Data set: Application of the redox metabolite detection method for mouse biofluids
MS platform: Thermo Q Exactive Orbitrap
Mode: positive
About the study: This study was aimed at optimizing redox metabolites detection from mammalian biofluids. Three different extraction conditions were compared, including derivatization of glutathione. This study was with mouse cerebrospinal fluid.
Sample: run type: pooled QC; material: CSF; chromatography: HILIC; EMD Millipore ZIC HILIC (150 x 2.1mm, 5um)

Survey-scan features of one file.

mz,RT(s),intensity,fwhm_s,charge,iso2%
496.420,8,2.6e4,12,-,-
111.055,11,2.5e4,69,-,-
539.162,11,2.4e4,21,-,-
120.089,11,2.1e4,24,-,-
118.050,11,2.0e4,12,-,-
217.107,13,2.8e4,12,-,-
713.647,15,2.4e4,18,-,-
445.332,15,2.1e4,11,-,-
102.124,16,2.1e4,8,-,-
489.359,18,2.6e4,27,-,-
207.017,18,2.5e4,26,-,-
411.179,18,2.5e4,36,-,-
405.299,18,2.3e4,32,-,-
108.081,19,2.1e4,8,-,-
227.200,19,2.0e4,11,-,-
445.119,21,3.0e4,18,-,-
621.439,21,2.8e4,95,-,-
710.627,21,2.5e4,20,-,-
464.143,22,2.7e4,23,-,-
866.812,22,2.1e4,21,-,-
75.102,24,5.2e4,12,-,-
229.086,24,2.3e4,17,-,-
284.206,24,2.3e4,9,-,-
364.136,24,2.2e4,9,-,-
510.311,25,2.5e4,29,-,-
239.127,25,2.3e4,17,-,-
413.340,25,2.0e4,20,-,-
626.534,25,1.8e4,8,-,-
682.596,27,2.8e4,98,-,-
332.999,27,2.7e4,75,-,-
183.138,27,2.4e4,48,-,-
898.781,27,2.3e4,44,-,-
336.105,27,1.9e4,15,-,-
577.413,28,2.8e4,38,-,-
200.201,28,2.7e4,24,-,-
574.494,28,2.4e4,12,-,-
121.101,30,2.5e4,11,-,-
213.185,30,2.0e4,32,-,-
483.408,30,1.9e4,9,-,-
926.812,31,3.7e4,26,-,-
141.051,31,2.7e4,26,-,-
317.149,31,2.6e4,101,-,-
448.350,31,2.4e4,8,-,-
319.284,31,2.3e4,17,-,-
358.979,33,2.6e4,8,-,-
346.310,33,2.2e4,9,-,-
892.828,33,2.1e4,21,-,-
136.076,33,2.0e4,11,-,-
167.081,34,3.2e4,35,-,-
273.253,34,2.1e4,24,-,-
891.818,36,2.2e4,18,-,-
198.001,37,3.0e4,18,-,-
629.553,37,2.3e4,41,-,-
314.146,37,1.9e4,12,-,-
410.186,39,2.8e4,36,-,-
128.071,39,2.4e4,56,-,-
657.584,39,2.3e4,26,-,-
556.441,40,3.0e4,9,-,-
422.383,40,2.3e4,18,-,-
170.117,40,2.1e4,24,-,-
685.202,42,3.0e4,69,-,-
853.801,42,2.7e4,45,-,-
535.264,42,2.4e4,24,-,-
665.465,42,2.3e4,14,-,-
241.154,42,2.3e4,23,-,-
154.086,42,2.1e4,15,-,-
444.404,42,2.0e4,24,-,-
370.431,43,2.2e4,12,-,-
767.693,43,2.2e4,12,-,-
155.047,43,2.2e4,39,-,-
496.420,43,2.1e4,26,-,-
238.200,43,1.9e4,12,-,-
74.114,45,5.2e4,50,-,-
459.415,45,2.6e4,14,-,-
242.284,45,2.5e4,30,-,-
118.065,45,2.5e4,42,-,-
193.002,46,2.5e4,47,-,-
91.054,46,2.5e4,17,-,-
215.164,46,2.2e4,24,-,-
164.136,46,2.0e4,17,-,-
521.439,46,1.7e4,8,-,-
444.308,48,2.6e4,38,-,-
116.016,48,2.0e4,9,-,-
738.659,49,2.6e4,68,-,-
473.343,51,2.1e4,23,-,-
180.110,52,2.8e4,29,-,-
284.294,52,2.7e4,27,-,-
251.070,52,2.3e4,68,-,-
121.040,52,2.2e4,14,-,-
332.005,52,2.1e4,24,-,-
187.180,52,2.0e4,17,-,-
174.112,54,2.7e4,14,-,-
115.075,54,2.6e4,24,-,-
142.086,54,2.5e4,23,-,-
140.107,55,2.5e4,72,-,-
137.096,55,1.7e4,12,-,-
410.186,58,2.5e4,8,-,-
169.086,58,2.4e4,48,-,-
229.199,58,2.3e4,11,-,-
626.534,58,2.2e4,24,-,-
195.138,58,1.9e4,11,-,-
847.755,58,1.6e4,11,-,-
384.253,60,3.3e4,62,-,-
654.565,60,3.1e4,89,-,-
422.383,60,2.8e4,6,-,-
736.541,60,2.5e4,11,-,-
198.001,60,2.4e4,8,-,-
239.128,60,2.4e4,24,-,-
193.170,60,2.1e4,18,-,-
425.364,60,2.1e4,8,-,-
860.768,60,2.0e4,15,-,-
273.253,60,1.9e4,15,-,-
121.101,60,1.9e4,17,-,-
760.218,60,1.8e4,18,-,-
404.235,61,2.1e4,14,-,-
809.740,63,3.8e4,124,-,-
797.739,63,3.1e4,89,-,-
685.615,63,2.8e4,32,-,-
275.258,63,2.6e4,89,-,-
157.086,63,2.2e4,29,-,-
154.086,63,1.9e4,24,-,-
300.201,63,1.8e4,15,-,-
369.351,64,3.2e4,38,-,-
449.293,64,2.7e4,74,-,-
217.107,64,2.6e4,53,-,-
362.210,64,2.3e4,32,-,-
892.828,64,2.2e4,36,-,-
87.044,64,1.9e4,23,-,-
215.164,64,1.9e4,12,-,-
227.200,64,1.9e4,8,-,-
322.258,66,2.9e4,23,-,-
358.201,66,2.9e4,53,-,-
120.044,66,2.6e4,51,-,-
125.107,66,2.4e4,14,-,-
221.074,66,2.3e4,18,-,-
116.071,66,2.3e4,15,-,-
616.477,66,2.2e4,42,-,-
200.201,66,1.8e4,21,-,-
306.300,67,3.0e4,57,-,-
193.159,67,2.3e4,65,-,-
211.200,67,2.2e4,20,-,-
163.112,67,2.1e4,33,-,-
193.002,67,2.0e4,12,-,-
665.465,69,2.8e4,23,-,-
118.123,69,2.4e4,24,-,-
133.101,69,2.0e4,21,-,-
213.185,69,2.0e4,18,-,-
337.296,70,2.5e4,44,-,-
489.359,72,3.4e4,51,-,-
866.811,72,2.6e4,59,-,-
550.217,72,2.5e4,42,-,-
126.091,72,2.4e4,12,-,-
238.099,72,2.2e4,63,-,-
355.284,73,3.1e4,83,-,-
229.199,73,2.6e4,33,-,-
118.065,73,2.4e4,27,-,-
188.129,73,2.3e4,38,-,-
872.767,75,2.9e4,36,-,-
164.136,75,2.5e4,66,-,-
657.584,76,2.3e4,44,-,-
249.206,76,1.9e4,15,-,-
268.190,76,1.9e4,20,-,-
137.096,78,2.3e4,18,-,-
898.781,79,2.5e4,26,-,-
490.400,79,2.3e4,32,-,-
439.381,79,2.0e4,11,-,-
377.326,79,1.8e4,12,-,-
74.094,81,7.7e4,15,-,-
142.086,81,2.8e4,36,-,-
157.122,81,2.5e4,66,-,-
138.055,81,2.3e4,51,-,-
574.494,81,1.7e4,15,-,-
198.001,81,1.7e4,18,-,-
180.110,82,2.1e4,35,-,-
221.138,82,2.0e4,20,-,-
332.005,82,1.9e4,12,-,-
832.239,82,1.8e4,29,-,-
322.910,84,3.9e4,101,-,-
577.413,84,3.3e4,51,-,-
75.103,84,2.6e4,18,-,-
247.226,84,2.6e4,36,-,-
436.303,84,2.4e4,33,-,-
126.091,84,2.1e4,14,-,-
448.350,84,2.1e4,33,-,-
378.357,85,3.1e4,35,-,-
344.891,85,2.5e4,95,-,-
600.467,85,2.4e4,18,-,-
121.101,85,2.3e4,21,-,-
175.131,85,2.0e4,12,-,-
170.117,85,1.8e4,24,-,-
221.074,85,1.7e4,15,-,-
193.170,87,2.7e4,30,-,-
891.817,87,2.5e4,18,-,-
235.154,87,2.0e4,29,-,-
293.195,87,1.8e4,12,-,-
241.154,88,3.3e4,62,-,-
710.627,88,2.3e4,20,-,-
926.811,88,2.2e4,33,-,-
156.102,88,1.6e4,26,-,-
285.200,90,2.3e4,72,-,-
193.159,90,2.2e4,26,-,-
224.185,90,2.1e4,15,-,-
319.284,90,2.1e4,11,-,-
535.264,90,2.1e4,48,-,-
860.767,90,1.9e4,18,-,-
339.311,91,7.1e4,74,-,-
872.767,91,2.8e4,17,-,-
240.180,91,2.6e4,45,-,-
279.180,91,2.2e4,32,-,-
405.299,91,2.1e4,17,-,-
256.175,91,1.9e4,17,-,-
173.119,93,2.8e4,30,-,-
87.044,93,1.7e4,26,-,-
199.133,93,1.6e4,12,-,-
308.279,94,3.5e4,113,-,-
74.114,94,2.9e4,23,-,-
200.201,94,2.6e4,14,-,-
539.163,94,1.8e4,17,-,-
139.018,96,4.4e4,33,-,-
223.096,96,2.0e4,21,-,-
242.284,97,2.6e4,42,-,-
154.086,97,2.0e4,18,-,-
294.263,97,1.9e4,9,-,-
174.112,97,1.8e4,12,-,-
358.979,97,1.8e4,23,-,-
182.009,97,1.8e4,15,-,-
483.408,99,2.7e4,11,-,-
752.513,99,2.3e4,23,-,-
183.138,100,2.6e4,23,-,-
333.299,100,2.0e4,26,-,-
125.107,100,1.9e4,11,-,-
278.247,100,1.5e4,11,-,-
141.051,102,2.4e4,12,-,-
185.092,102,1.8e4,26,-,-
337.296,102,1.7e4,6,-,-
314.146,105,2.3e4,11,-,-
337.143,105,2.2e4,18,-,-
158.118,105,2.1e4,33,-,-
550.217,105,1.9e4,17,-,-
180.102,105,1.8e4,14,-,-
306.300,107,2.7e4,24,-,-
126.091,107,1.8e4,15,-,-
628.193,108,9.4e4,9,1,35
776.230,108,5.1e4,9,-,-
850.248,108,3.3e4,9,-,-
852.248,108,3.3e4,8,-,-
278.269,108,2.9e4,80,-,-
405.299,108,2.6e4,20,-,-
778.230,108,2.5e4,6,-,-
180.159,108,2.3e4,14,-,-
554.175,110,6.3e4,9,-,-
463.130,110,4.7e4,9,-,-
223.063,111,8.8e4,17,-,-
335.010,111,6.3e4,8,-,-
389.111,111,5.1e4,9,-,-
445.120,111,4.4e4,20,-,-
484.948,111,2.5e4,9,-,-
410.186,111,2.4e4,51,-,-
411.179,111,2.2e4,24,-,-
284.294,111,2.0e4,9,-,-
391.073,113,8.0e4,6,-,-
297.082,113,7.5e4,12,-,-
685.202,113,4.9e4,50,-,-
508.967,113,4.5e4,14,-,-
392.254,113,3.7e4,11,-,-
686.200,113,3.5e4,35,-,-
370.431,113,3.4e4,15,-,-
338.341,113,3.1e4,8,-,-
236.113,113,2.9e4,101,-,-
489.360,113,2.7e4,12,-,-
780.705,113,2.6e4,44,-,-
138.091,113,2.5e4,44,-,-
213.185,113,2.1e4,12,-,-
251.070,113,2.1e4,14,-,-
892.975,114,4.9e4,8,-,-
478.964,114,4.6e4,8,-,-
870.993,114,4.0e4,6,-,-
123.080,114,3.1e4,12,-,-
539.163,114,2.6e4,12,-,-
332.005,114,2.4e4,35,-,-
613.181,114,2.0e4,17,-,-
432.976,116,8.1e4,8,-,-
505.411,116,6.0e4,12,-,-
878.960,116,5.1e4,6,-,-
131.085,116,2.7e4,44,-,-
358.201,116,2.6e4,41,-,-
449.315,116,2.6e4,8,-,-
839.785,116,2.3e4,77,-,-
462.966,117,5.1e4,8,-,-
456.052,117,3.6e4,8,-,-
806.720,117,2.7e4,6,-,-
464.143,117,2.5e4,71,-,-
322.258,117,2.4e4,32,-,-
243.122,119,6.6e4,9,-,-
260.149,119,6.3e4,9,-,-
423.324,119,6.0e4,14,-,-
549.978,119,4.4e4,9,-,-
759.220,119,3.8e4,47,-,-
220.199,119,3.7e4,12,-,-
760.218,119,3.7e4,50,-,-
494.951,119,3.1e4,12,-,-
621.439,119,2.9e4,17,-,-
252.159,119,2.7e4,104,-,-
343.187,119,2.7e4,9,-,-
74.060,119,2.6e4,23,-,-
193.170,119,2.5e4,15,-,-
293.195,119,2.3e4,18,-,-
365.062,120,5.0e4,6,-,-
865.801,120,4.0e4,74,-,-
140.118,120,2.4e4,35,-,-
280.162,120,2.4e4,32,-,-
205.137,122,3.3e4,95,-,-
288.180,122,3.2e4,14,-,-
223.096,122,3.2e4,11,-,-
173.153,123,7.7e4,12,-,-
189.148,123,3.4e4,84,-,-
208.190,125,8.0e4,18,-,-
239.127,125,4.6e4,12,-,-
378.987,125,4.3e4,8,-,-
155.047,125,3.7e4,14,-,-
221.138,125,3.4e4,24,-,-
263.148,126,4.2e4,6,-,-
280.175,126,3.8e4,9,-,-
115.075,128,3.7e4,75,-,-
907.847,128,3.6e4,84,-,-
370.431,128,3.1e4,18,-,-
185.117,128,3.0e4,122,-,-
200.164,129,8.5e4,10,-,-
198.039,129,6.2e4,24,-,-
588.446,129,4.6e4,23,-,-
242.175,129,3.8e4,12,-,-
121.101,129,3.2e4,16,-,-
116.062,131,9.3e4,12,-,-
165.046,131,8.0e4,16,-,-
98.984,131,7.5e4,89,-,-
520.332,131,7.3e4,9,-,-
240.196,131,6.9e4,15,-,-
239.998,131,6.7e4,13,-,-
153.091,131,5.6e4,32,-,-
211.133,131,4.6e4,16,-,-
169.086,131,4.1e4,12,-,-
234.918,131,3.9e4,18,-,-
234.148,131,3.9e4,16,-,-
291.252,131,3.5e4,39,-,-
169.133,131,3.0e4,106,-,-
151.031,132,8.6e4,10,-,-
229.199,132,7.6e4,20,-,-
168.138,132,4.2e4,13,-,-
154.023,132,4.0e4,10,-,-
872.767,132,4.0e4,38,-,-
118.065,132,3.6e4,33,-,-
109.101,132,3.6e4,41,-,-
198.185,132,3.5e4,15,-,-
476.305,134,9.7e4,9,-,-
152.026,134,8.6e4,12,-,-
183.101,134,8.1e4,18,-,-
128.062,134,7.2e4,13,-,-
165.010,134,6.8e4,16,-,-
348.064,134,6.5e4,10,-,-
123.080,134,5.3e4,29,-,-
129.070,134,4.8e4,15,-,-
191.043,134,4.4e4,10,-,-
203.143,134,4.1e4,33,-,-
172.141,134,2.6e4,50,-,-
165.028,135,6.5e4,12,-,-
91.054,135,5.5e4,15,-,-
708.486,135,5.0e4,12,-,-
577.412,135,4.7e4,24,-,-
141.010,135,4.5e4,10,-,-
244.932,135,3.6e4,23,-,-
225.196,135,3.2e4,29,-,-
556.440,137,5.4e4,19,-,-
127.112,137,3.7e4,81,-,-
90.091,137,3.2e4,92,-,-
87.044,137,3.0e4,23,-,-
468.389,138,5.5e4,99,-,-
256.081,138,5.1e4,8,-,-
208.070,138,4.3e4,9,-,-
193.159,138,3.9e4,26,-,-
122.096,138,3.7e4,18,-,-
225.081,140,7.1e4,11,-,-
354.139,140,4.6e4,6,-,-
168.039,140,4.3e4,13,-,-
224.173,140,3.8e4,7,-,-
289.273,140,3.2e4,63,-,-
354.123,140,2.6e4,11,-,-
102.091,141,7.6e4,36,-,-
253.100,141,5.1e4,6,-,-
148.060,141,5.1e4,21,-,-
111.117,141,3.8e4,50,-,-
191.128,141,3.6e4,12,-,-
839.783,141,2.2e4,6,-,-
372.065,143,5.0e4,74,-,-
192.086,143,3.8e4,15,-,-
364.341,143,3.3e4,198,-,-
415.967,144,5.3e4,8,-,-
328.232,144,4.5e4,8,-,-
186.039,144,3.9e4,6,-,-
136.062,144,2.8e4,23,-,-
299.033,146,8.3e4,6,-,-
